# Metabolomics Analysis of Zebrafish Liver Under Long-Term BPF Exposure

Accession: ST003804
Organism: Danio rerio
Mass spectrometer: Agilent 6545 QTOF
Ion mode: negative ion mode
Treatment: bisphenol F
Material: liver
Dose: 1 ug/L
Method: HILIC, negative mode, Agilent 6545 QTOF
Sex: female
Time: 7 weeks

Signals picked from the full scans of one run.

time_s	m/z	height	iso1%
62	613.5	7.8e2	-
62	848.6	7.7e2	-
62	311.3	7.4e2	-
62	814.5	6.6e2	-
62	297.2	6.6e2	-
62	115.1	6.3e2	-
62	776.5	5.5e2	-
62	348.2	4.5e2	-
63	255.2	8.0e5	14
63	283.3	4.1e5	14
63	762.5	2.4e4	38
63	375.3	2.0e4	16
63	790.5	1.7e4	37
63	403.3	1.2e4	17
63	329.3	1.0e4	19
63	788.5	9.0e3	40
63	357.3	5.8e3	20
63	786.5	4.1e3	39
63	336.3	3.0e3	-
63	736.5	2.4e3	48
63	746.5	1.6e3	-
63	390.3	1.4e3	-
63	269.2	1.3e3	-
63	659.5	1.3e3	-
63	585.5	8.5e2	-
63	760.5	8.2e2	-
63	418.3	7.9e2	-
63	401.3	6.4e2	-
63	611.5	6.4e2	-
63	371.3	5.8e2	-
63	373.3	5.5e2	-
64	515.3	3.5e4	21
64	227.2	1.3e4	15
64	938.6	2.7e3	55
64	876.6	2.5e3	40
64	199.2	2.1e3	-
64	878.6	1.6e3	48
64	940.6	1.5e3	51
64	874.6	1.1e3	44
64	241.2	1.0e3	-
64	918.6	8.0e2	50
65	866.6	3.5e5	48
65	892.6	4.3e4	41
65	894.6	2.2e4	35
65	850.6	1.9e4	39
65	890.6	1.4e4	46
65	844.6	5.9e3	40
65	846.6	5.7e3	41
65	864.5	4.4e3	46
65	912.5	3.1e3	52
65	848.6	2.6e3	-
65	880.6	2.0e3	47
65	824.5	1.8e3	44
65	920.6	1.3e3	52
65	916.6	8.4e2	51
65	794.6	7.4e2	45
65	826.6	7.2e2	-
65	888.5	6.5e2	60
65	830.6	5.9e2	-
65	828.6	5.8e2	-
66	820.6	5.4e4	34
66	840.5	2.6e4	36
66	818.6	1.7e4	37
66	804.6	3.4e3	39
66	802.6	1.1e3	52
66	816.5	1.0e3	52
66	834.6	5.1e2	-
66	832.6	4.8e2	-
67	171.1	4.4e3	15
67	248.1	6.8e2	-
67	183.0	5.2e2	-
68	157.1	5.9e3	-
68	364.2	7.4e2	-
68	545.3	6.3e2	-
69	143.1	7.7e2	-
72	531.3	4.6e5	24
72	113.0	5.4e3	-
72	763.6	2.5e3	36
72	498.3	2.3e3	24
72	529.3	1.7e3	35
72	143.1	1.6e3	-
72	69.0	7.0e2	-
72	234.1	4.7e2	-
74	220.1	1.1e4	8
74	185.0	4.9e3	-
74	115.1	6.4e2	-
74	481.2	6.3e2	-
74	381.2	4.5e2	-
75	524.3	8.4e3	26
75	610.4	2.0e3	31
75	568.3	1.6e3	-
75	182.0	1.3e3	-
75	568.3	1.1e3	-
75	129.1	8.4e2	-
75	643.3	5.3e2	-
76	582.3	4.4e4	20
76	584.4	3.7e4	18
76	628.3	2.1e4	26
76	480.3	7.2e3	23
76	129.1	4.1e3	-
76	619.3	4.1e3	24
76	478.3	2.9e3	-
76	617.3	2.8e3	29
76	566.3	2.4e3	29
76	602.3	2.0e3	-
76	612.3	1.3e3	-
76	435.2	1.2e3	-
76	262.1	1.1e3	-
76	352.3	6.4e2	-
76	264.1	5.2e2	-
76	290.1	4.8e2	-
77	556.3	3.6e5	20
77	540.3	1.8e4	20
77	91.0	1.1e4	5
77	580.3	9.6e3	23
77	452.3	8.3e3	18
77	409.2	7.1e3	-
77	103.0	4.3e3	-
77	570.3	1.9e3	-
77	597.3	1.7e3	-
77	237.1	1.5e3	-
77	599.3	1.0e3	-
77	547.3	8.3e2	-
77	212.9	5.2e2	-
78	514.3	3.9e3	-
78	234.1	1.9e3	-
78	242.1	1.5e3	-
78	238.1	5.2e2	-
78	101.1	5.2e2	-
80	84.0	2.1e3	-
80	123.9	1.0e3	-
80	89.0	9.6e2	-
80	173.0	7.2e2	-
80	140.1	4.9e2	-
81	169.1	1.2e3	-
81	184.1	6.3e2	-
82	171.0	9.3e2	-
82	339.2	7.6e2	-
82	154.9	6.6e2	-
82	229.1	4.6e2	-
83	173.0	3.4e3	-
85	705.3	4.2e3	33
85	208.9	6.1e2	-
86	485.1	4.9e2	-
87	105.9	6.9e2	-
88	562.9	5.0e2	-
89	560.9	1.0e3	-
90	428.8	5.2e2	-
91	426.8	7.1e2	-
91	336.9	5.0e2	-
92	337.9	6.7e3	-
95	194.9	9.4e2	-
96	157.1	5.6e2	-
98	339.9	2.5e3	-
101	325.2	1.4e3	-
101	258.9	9.8e2	-
101	136.0	8.1e2	-
101	850.6	4.6e2	-
102	866.6	4.4e3	50
102	820.6	1.4e3	49
102	203.9	8.5e2	-
102	205.9	7.7e2	-
102	213.1	7.1e2	-
102	894.6	6.1e2	44
102	790.5	5.7e2	-
102	256.2	4.9e2	-
103	166.1	8.1e3	7
103	297.2	8.4e2	-
103	101.0	7.7e2	-
103	762.5	5.4e2	-
103	818.6	4.9e2	-
104	116.9	3.2e3	-
104	840.5	4.5e2	-
105	113.0	1.6e3	-
105	311.2	1.6e3	26
105	742.4	8.9e2	-
105	293.2	8.0e2	-
105	339.2	7.8e2	-
106	249.0	1.1e5	1
106	531.3	6.3e4	20
107	114.9	6.8e3	-
107	183.0	9.8e2	-
107	199.0	7.0e2	-
107	553.3	5.5e2	-
107	529.3	4.9e2	-
107	198.0	4.8e2	-
108	242.0	4.0e3	12
109	582.3	8.8e3	23
109	584.4	6.3e3	24
109	237.1	3.5e3	20
109	228.0	2.6e3	-
109	628.3	2.3e3	-
109	87.0	1.4e3	-
109	115.0	1.2e3	-
109	238.1	1.1e3	-
109	517.3	5.4e2	-
110	556.3	1.4e5	18
110	619.3	9.3e3	-
110	452.3	9.0e3	-
110	540.3	8.4e3	22
110	617.3	6.3e3	-
110	480.3	5.6e3	-
110	524.3	4.5e3	-
110	597.3	4.1e3	-
110	547.3	3.6e3	-
110	409.2	3.3e3	-
110	129.0	3.1e3	-
110	580.3	2.9e3	-
110	599.3	2.1e3	-
110	568.3	1.8e3	-
110	115.1	9.6e2	-
110	174.0	6.1e2	-
110	85.0	4.8e2	-
111	121.0	2.3e4	-
111	514.3	2.1e4	21
111	507.3	1.1e4	22
111	91.0	8.9e3	-
111	571.3	2.0e3	-
111	236.1	1.7e3	-
111	246.0	1.4e3	-
111	496.3	8.3e2	-
111	143.0	5.0e2	-
112	134.0	1.7e3	-
112	117.1	1.5e3	-
112	224.1	7.2e2	-
113	275.6	1.8e3	-
113	121.0	1.3e3	-
113	210.0	8.9e2	-
113	89.0	5.5e2	-
114	190.1	4.7e2	-
115	237.1	7.8e2	-
115	511.3	7.7e2	-
116	556.4	3.2e3	32
116	730.3	7.0e2	45
117	509.3	6.7e2	-
117	143.1	5.2e2	-
118	280.1	1.4e3	-
119	157.1	6.2e2	-
120	123.9	5.0e2	-
123	498.3	6.4e3	27
124	672.3	1.5e3	35
125	234.1	6.9e3	10
125	408.0	1.3e3	-
126	145.0	1.5e4	6
126	127.0	1.8e3	-
126	177.0	7.6e2	-
126	258.9	5.4e2	-
129	115.1	6.3e2	-
129	85.0	4.7e2	-
131	111.0	1.6e3	-
131	97.0	5.8e2	-
131	157.1	4.9e2	-
133	83.0	1.3e3	-
134	111.0	4.4e3	-
135	85.0	8.2e2	-
135	237.1	7.1e2	-
137	210.0	1.4e3	-
137	267.0	7.0e2	-
138	539.2	5.2e2	-
139	185.0	2.1e3	-
140	208.9	6.0e2	-
141	100.0	4.8e2	-
142	103.0	3.0e3	-
145	173.0	2.8e3	-
146	87.0	7.9e2	-
150	336.9	9.7e2	-
151	155.0	5.8e2	-
151	115.1	5.6e2	-
151	87.0	5.5e2	-
154	195.0	9.5e2	-
159	115.1	5.6e2	-
160	236.0	1.9e3	-
160	273.1	4.8e2	-
165	101.1	4.8e2	-
166	89.0	7.8e2	-
166	220.1	7.3e2	-
167	329.1	5.0e2	-
168	357.1	8.3e2	-
169	266.1	6.3e2	-
170	134.0	4.9e3	7
170	187.0	7.2e2	-
170	75.0	5.9e2	-
170	448.0	4.8e2	-
171	115.1	6.1e2	-
172	149.0	6.3e2	-
173	221.0	4.0e3	-
174	395.0	9.4e2	-
175	117.0	2.4e3	-
176	263.0	2.7e3	-
177	91.0	7.5e2	-
177	143.1	5.1e2	-
178	166.0	5.9e3	6
178	157.1	4.9e2	-
180	87.0	6.7e2	-
180	343.1	5.2e2	-
181	166.1	2.8e3	12
182	196.0	6.9e2	-
183	115.1	5.8e2	-
185	237.1	7.3e2	-
185	143.1	5.0e2	-
186	92.0	6.1e2	-
189	243.1	7.1e2	-
189	115.1	6.1e2	-
190	210.0	9.2e3	10
190	196.0	3.5e3	-
190	111.0	3.3e3	-
190	77.0	9.2e2	-
191	425.0	5.5e2	-
192	157.1	5.2e2	-
194	103.0	7.0e2	-
194	180.0	4.5e2	-
196	194.9	1.5e3	-
196	143.1	4.6e2	-
197	197.0	6.8e2	-
200	89.0	1.7e4	4
200	219.1	6.0e2	-
204	218.1	5.2e3	-
204	135.0	1.9e3	-
206	392.1	9.4e2	-
207	359.0	5.1e2	-
207	178.0	4.5e2	-
209	281.0	5.7e2	-
209	87.0	4.7e2	-
210	177.0	4.8e3	-
210	117.0	7.6e2	-
211	145.0	3.8e3	-
211	127.0	1.8e3	-
212	73.0	1.5e3	-
212	351.0	1.3e3	-
212	160.1	1.0e3	-
212	154.9	4.5e2	-
214	169.0	6.3e2	-
217	169.1	5.2e2	-
217	87.0	4.9e2	-
219	157.1	5.1e2	-
220	326.0	9.2e2	-
221	369.1	1.2e3	-
221	153.0	1.0e3	-
223	143.1	4.9e2	-
224	152.0	2.5e4	-
224	154.0	1.0e3	-
228	344.0	1.6e3	-
228	113.0	9.9e2	-
229	99.0	1.8e3	-
229	229.0	7.3e2	-
229	85.0	6.0e2	-
230	347.0	4.9e2	-
231	129.0	2.5e3	-
231	227.0	1.9e3	-
231	365.0	4.8e2	-
232	173.0	1.9e3	-
232	111.0	8.9e2	-
234	338.0	8.3e2	-
234	356.1	7.3e2	-
234	254.0	5.2e2	-
234	85.0	5.0e2	-
235	191.0	1.5e3	-
237	164.1	3.4e3	11
240	149.0	6.2e2	-
241	169.1	1.2e3	-
243	178.1	1.3e4	6
243	162.1	1.5e3	-
243	134.1	5.4e2	-
243	293.2	5.0e2	-
244	116.1	5.3e3	-
247	384.2	8.9e2	-
249	130.1	8.6e3	6
249	267.1	7.8e3	12
249	135.0	6.0e3	5
249	204.1	6.6e2	-
251	160.1	1.9e3	-
251	158.1	1.6e3	-
251	264.1	7.7e2	-
251	470.2	5.3e2	-
252	202.1	1.2e3	-
253	144.1	8.9e2	-
257	320.1	2.0e3	13
259	126.0	1.1e3	-
261	346.1	4.8e2	-
264	317.0	2.0e3	-
267	299.0	4.7e3	14
267	127.0	2.4e3	-
267	376.9	8.0e2	-
271	343.1	4.8e2	-
273	91.0	2.4e3	-
273	80.0	1.3e3	-
274	125.0	9.1e4	0
274	128.0	6.9e3	7
274	126.0	1.7e3	-
274	150.0	4.8e2	-
275	196.1	1.2e3	-
275	277.0	1.0e3	-
275	144.0	8.8e2	-
276	315.0	3.0e3	11
276	138.0	7.8e2	-
277	189.0	1.7e4	7
277	146.0	3.1e3	-
277	203.0	6.2e2	-
278	179.1	4.1e3	-
278	151.0	2.4e3	-
